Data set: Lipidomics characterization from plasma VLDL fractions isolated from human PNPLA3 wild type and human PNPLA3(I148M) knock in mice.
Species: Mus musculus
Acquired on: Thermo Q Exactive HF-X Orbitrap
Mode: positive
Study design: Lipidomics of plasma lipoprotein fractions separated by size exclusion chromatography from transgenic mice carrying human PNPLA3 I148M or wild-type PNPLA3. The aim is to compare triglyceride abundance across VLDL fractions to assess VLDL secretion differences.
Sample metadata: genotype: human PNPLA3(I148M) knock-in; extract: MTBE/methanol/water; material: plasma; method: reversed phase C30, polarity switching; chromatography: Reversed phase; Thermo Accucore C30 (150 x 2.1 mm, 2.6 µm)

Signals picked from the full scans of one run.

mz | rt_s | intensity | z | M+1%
227.150 | 722 | 3.9e5 | - | -
279.093 | 722 | 1.9e5 | - | -
731.687 | 723 | 3.1e5 | - | -
522.508 | 723 | 2.2e5 | - | -
847.604 | 724 | 7.6e5 | 1 | 63
227.175 | 724 | 2.6e5 | - | -
477.478 | 724 | 2.5e5 | - | -
328.254 | 724 | 2.4e5 | - | -
772.530 | 724 | 2.4e5 | - | -
787.711 | 724 | 2.1e5 | - | -
297.203 | 724 | 1.6e5 | - | -
283.213 | 724 | 1.5e5 | - | -
570.547 | 725 | 4.2e5 | 1 | 57
251.187 | 725 | 3.0e5 | - | -
758.678 | 725 | 3.0e5 | - | -
822.601 | 725 | 2.4e5 | - | -
207.160 | 725 | 2.1e5 | - | -
770.691 | 726 | 9.9e5 | 1 | 42
769.692 | 726 | 8.6e5 | - | -
814.714 | 726 | 5.3e5 | 1 | 47
709.692 | 726 | 5.2e5 | - | -
798.721 | 726 | 5.1e5 | - | -
281.197 | 726 | 3.6e5 | - | -
759.677 | 726 | 3.2e5 | - | -
800.726 | 726 | 3.1e5 | - | -
756.681 | 726 | 3.0e5 | - | -
725.687 | 726 | 2.7e5 | - | -
315.177 | 726 | 2.5e5 | - | -
259.140 | 726 | 2.1e5 | - | -
550.539 | 726 | 1.6e5 | - | -
745.656 | 727 | 6.6e5 | 1 | 66
753.721 | 727 | 6.4e5 | 1 | 54
508.582 | 727 | 3.9e5 | - | -
667.662 | 728 | 9.0e5 | - | -
224.824 | 729 | 7.4e5 | - | -
766.572 | 729 | 4.1e5 | - | -
215.114 | 730 | 3.3e5 | - | -
806.986 | 731 | 8.3e5 | 1 | 67
301.488 | 731 | 4.4e5 | - | -
807.139 | 731 | 3.9e5 | - | -
716.559 | 731 | 3.9e5 | - | -
224.827 | 732 | 8.2e5 | - | -
890.524 | 732 | 4.8e5 | - | -
806.709 | 733 | 9.9e5 | - | -
806.735 | 733 | 8.8e5 | - | -
850.606 | 733 | 8.7e5 | 1 | 62
896.541 | 733 | 6.4e5 | - | -
628.499 | 733 | 3.6e5 | - | -
261.065 | 733 | 3.3e5 | - | -
806.760 | 734 | 7.0e5 | - | -
811.585 | 734 | 5.6e5 | - | -
246.101 | 734 | 4.5e5 | - | -
766.062 | 734 | 3.9e5 | - | -
483.409 | 735 | 3.9e5 | - | -
527.435 | 735 | 3.7e5 | - | -
702.537 | 735 | 3.1e5 | - | -
904.591 | 736 | 5.1e5 | - | -
746.697 | 737 | 4.7e5 | - | -
226.191 | 737 | 2.7e5 | - | -
208.148 | 738 | 7.3e5 | - | -
832.678 | 738 | 7.0e5 | - | -
683.609 | 738 | 6.8e5 | - | -
831.070 | 738 | 5.7e5 | 2 | 150
769.692 | 738 | 4.7e5 | - | -
700.606 | 738 | 3.6e5 | - | -
271.226 | 738 | 2.7e5 | - | -
445.368 | 739 | 6.3e5 | - | -
282.279 | 739 | 4.3e5 | - | -
208.398 | 739 | 4.0e5 | - | -
331.112 | 739 | 2.9e5 | - | -
208.393 | 740 | 5.8e5 | - | -
742.660 | 740 | 4.5e5 | - | -
281.136 | 740 | 3.7e5 | - | -
277.128 | 740 | 3.3e5 | - | -
208.142 | 741 | 9.9e5 | - | -
303.118 | 741 | 8.0e5 | - | -
225.135 | 741 | 7.2e5 | - | -
213.135 | 741 | 6.6e5 | - | -
223.070 | 741 | 6.1e5 | - | -
556.442 | 741 | 5.2e5 | - | -
391.284 | 741 | 5.0e5 | - | -
744.676 | 741 | 4.9e5 | - | -
755.679 | 741 | 4.6e5 | - | -
367.325 | 741 | 3.9e5 | - | -
352.321 | 741 | 3.5e5 | - | -
251.150 | 741 | 3.4e5 | - | -
253.141 | 741 | 3.4e5 | - | -
239.127 | 741 | 3.1e5 | - | -
226.099 | 741 | 3.1e5 | - | -
213.160 | 741 | 2.8e5 | - | -
208.119 | 742 | 5.4e5 | - | -
860.763 | 742 | 5.0e5 | - | -
279.106 | 742 | 4.7e5 | - | -
261.066 | 742 | 4.1e5 | - | -
336.326 | 742 | 4.0e5 | - | -
284.295 | 742 | 3.9e5 | - | -
268.102 | 742 | 3.7e5 | - | -
281.197 | 742 | 3.4e5 | - | -
288.253 | 742 | 3.2e5 | - | -
798.721 | 742 | 3.2e5 | - | -
